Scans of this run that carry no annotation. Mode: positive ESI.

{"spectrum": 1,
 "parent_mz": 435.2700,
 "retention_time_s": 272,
 "mz_values": [109.045,195.040,249.102,258.090,259.121,263.192,277.155,401.219,433.252,435.271],
 "intensity_values": [5,5,5,7,5,5,5,7,13,100]}

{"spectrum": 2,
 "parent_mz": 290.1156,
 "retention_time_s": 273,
 "mz_values": [95.085,103.074,109.104,113.060,114.060,155.148,176.110,186.135,202.162,232.109],
 "intensity_values": [21,17,30,100,54,20,18,27,21,25]}

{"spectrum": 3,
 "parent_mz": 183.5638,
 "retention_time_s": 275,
 "mz_values": [107.085,113.052,126.994,143.002,146.993,163.025,163.065,172.057,179.025,181.065],
 "intensity_values": [26,24,26,60,28,33,31,100,50,100]}

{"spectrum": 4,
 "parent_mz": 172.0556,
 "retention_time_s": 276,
 "mz_values": [109.108,142.998,149.016,161.007,162.040,163.015,172.056],
 "intensity_values": [24,16,16,19,19,23,100]}

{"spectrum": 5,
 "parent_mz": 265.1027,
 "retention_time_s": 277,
 "mz_values": [99.044,137.113,154.093,221.158,223.135,231.172,244.096,245.114,249.150,265.104],
 "intensity_values": [4,4,6,5,5,5,4,4,10,100]}

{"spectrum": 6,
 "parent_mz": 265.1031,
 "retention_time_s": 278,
 "mz_values": [95.037,95.089,99.044,109.106,136.176,145.049,190.072,206.151,247.089,265.104],
 "intensity_values": [5,5,5,6,7,5,6,5,6,100]}

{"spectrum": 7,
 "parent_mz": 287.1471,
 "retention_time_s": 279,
 "mz_values": [101.060,111.116,113.059,116.104,199.043,220.097,221.129,227.109,269.216,285.156],
 "intensity_values": [9,10,100,9,9,10,11,11,9,12]}

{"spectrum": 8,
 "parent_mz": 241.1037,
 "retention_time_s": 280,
 "mz_values": [113.060,146.060,165.081,185.108,187.074,199.988,207.037,222.113,230.099,241.102],
 "intensity_values": [25,16,16,15,16,15,15,19,15,100]}

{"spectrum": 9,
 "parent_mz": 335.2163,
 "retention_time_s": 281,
 "mz_values": [142.033,160.086,167.076,179.123,184.095,246.116,316.118,317.155,333.167,335.219],
 "intensity_values": [11,12,12,11,15,13,12,12,15,100]}

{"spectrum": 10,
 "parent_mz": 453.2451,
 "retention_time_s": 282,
 "mz_values": [147.080,173.131,221.087,228.131,239.091,247.173,437.265,451.216,451.263,453.241],
 "intensity_values": [43,39,41,38,47,38,52,43,70,100]}

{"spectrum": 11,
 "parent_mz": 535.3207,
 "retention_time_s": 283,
 "mz_values": [183.108,184.072,193.117,210.088,231.185,363.140,518.323,533.272,533.308,535.323],
 "intensity_values": [11,19,15,11,12,12,17,21,14,100]}

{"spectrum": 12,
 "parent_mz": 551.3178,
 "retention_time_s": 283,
 "mz_values": [95.081,180.097,335.180,428.110,502.197,533.329,549.231,549.297,549.332,551.322],
 "intensity_values": [31,29,32,34,30,41,32,71,32,100]}

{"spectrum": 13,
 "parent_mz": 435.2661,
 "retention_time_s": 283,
 "mz_values": [111.045,177.055,247.142,325.032,326.668,364.222,399.231,433.250,433.305,435.264],
 "intensity_values": [29,47,50,34,40,28,31,50,27,100]}

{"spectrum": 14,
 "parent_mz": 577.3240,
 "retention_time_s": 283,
 "mz_values": [107.086,171.101,183.094,227.124,305.174,335.216,347.176,353.194,427.192,575.329],
 "intensity_values": [77,65,69,80,73,74,100,53,57,61]}

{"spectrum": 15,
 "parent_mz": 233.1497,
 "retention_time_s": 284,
 "mz_values": [125.097,156.102,161.095,162.087,185.064,196.176,197.047,212.069,212.130,233.150],
 "intensity_values": [11,14,15,11,13,12,16,14,12,100]}

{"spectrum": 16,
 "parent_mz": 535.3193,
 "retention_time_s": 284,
 "mz_values": [202.120,278.146,295.141,307.150,335.177,377.198,393.229,503.250,533.303,535.323],
 "intensity_values": [19,23,26,23,21,24,20,23,57,100]}

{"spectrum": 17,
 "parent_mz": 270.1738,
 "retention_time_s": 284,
 "mz_values": [99.072,149.091,155.108,165.019,211.076,217.198,223.129,224.132,231.108,270.172],
 "intensity_values": [20,20,24,21,26,20,100,26,20,34]}

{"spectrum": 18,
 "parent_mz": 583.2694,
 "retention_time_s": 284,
 "mz_values": [123.041,135.117,220.113,223.128,368.705,395.167,407.248,437.256,463.678,583.269],
 "intensity_values": [24,16,18,16,15,25,15,15,15,100]}

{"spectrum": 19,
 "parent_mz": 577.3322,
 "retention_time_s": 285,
 "mz_values": [107.089,141.059,245.145,254.140,267.164,333.200,337.095,561.302,575.315,577.330],
 "intensity_values": [34,32,32,44,39,45,36,35,40,100]}

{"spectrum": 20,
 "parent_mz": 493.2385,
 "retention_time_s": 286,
 "mz_values": [99.042,165.121,219.099,252.132,266.062,269.170,275.130,491.257,491.295,493.241],
 "intensity_values": [9,10,10,9,8,12,9,11,10,100]}

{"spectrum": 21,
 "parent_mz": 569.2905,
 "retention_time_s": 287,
 "mz_values": [205.093,381.187,382.200,395.206,409.216,439.208,566.314,566.376,567.315,569.291],
 "intensity_values": [9,12,9,9,14,9,11,17,24,100]}

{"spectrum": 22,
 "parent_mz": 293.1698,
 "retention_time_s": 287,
 "mz_values": [99.086,110.056,155.066,163.137,165.088,207.054,243.061,262.140,263.084,267.093],
 "intensity_values": [80,89,82,84,84,89,75,100,80,73]}

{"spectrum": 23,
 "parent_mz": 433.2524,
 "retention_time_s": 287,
 "mz_values": [217.080,227.125,256.180,321.181,335.191,351.177,415.231,431.241,431.273,433.256],
 "intensity_values": [20,15,14,16,22,19,20,70,31,100]}

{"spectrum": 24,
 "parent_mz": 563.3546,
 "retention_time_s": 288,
 "mz_values": [203.104,227.129,267.127,267.153,317.175,349.164,388.246,403.653,561.338,563.354],
 "intensity_values": [21,32,21,37,22,27,26,22,31,100]}

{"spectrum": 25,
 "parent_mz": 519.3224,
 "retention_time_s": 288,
 "mz_values": [161.098,263.253,275.169,293.164,297.136,329.200,345.201,461.277,516.263,517.311],
 "intensity_values": [33,34,40,36,40,34,34,51,34,100]}

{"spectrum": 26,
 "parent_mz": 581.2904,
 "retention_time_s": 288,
 "mz_values": [123.042,247.128,307.126,395.202,435.204,437.241,463.263,579.297,579.356,581.294],
 "intensity_values": [25,20,20,20,19,28,26,18,42,100]}

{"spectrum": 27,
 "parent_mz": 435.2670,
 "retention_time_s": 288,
 "mz_values": [161.060,233.080,235.132,317.206,373.671,381.223,394.226,433.225,433.261,435.273],
 "intensity_values": [21,20,30,21,20,21,25,38,100,93]}

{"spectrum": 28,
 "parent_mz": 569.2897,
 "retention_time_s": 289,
 "mz_values": [261.096,381.182,415.226,427.719,551.314,566.293,566.338,567.312,567.368,569.298],
 "intensity_values": [42,36,34,37,34,40,54,50,44,100]}

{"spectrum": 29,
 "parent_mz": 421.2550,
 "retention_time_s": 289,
 "mz_values": [97.105,182.045,199.147,215.143,242.084,405.263,419.219,419.247,419.278,421.256],
 "intensity_values": [24,21,19,20,22,24,46,20,37,100]}

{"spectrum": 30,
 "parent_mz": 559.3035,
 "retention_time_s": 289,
 "mz_values": [79.054,109.066,137.058,163.076,181.125,223.073,227.055,227.129,249.115,369.238],
 "intensity_values": [56,56,69,56,58,83,73,100,55,58]}

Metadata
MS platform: maXis
Run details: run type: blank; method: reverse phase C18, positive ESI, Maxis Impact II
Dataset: Lululemon clothes study
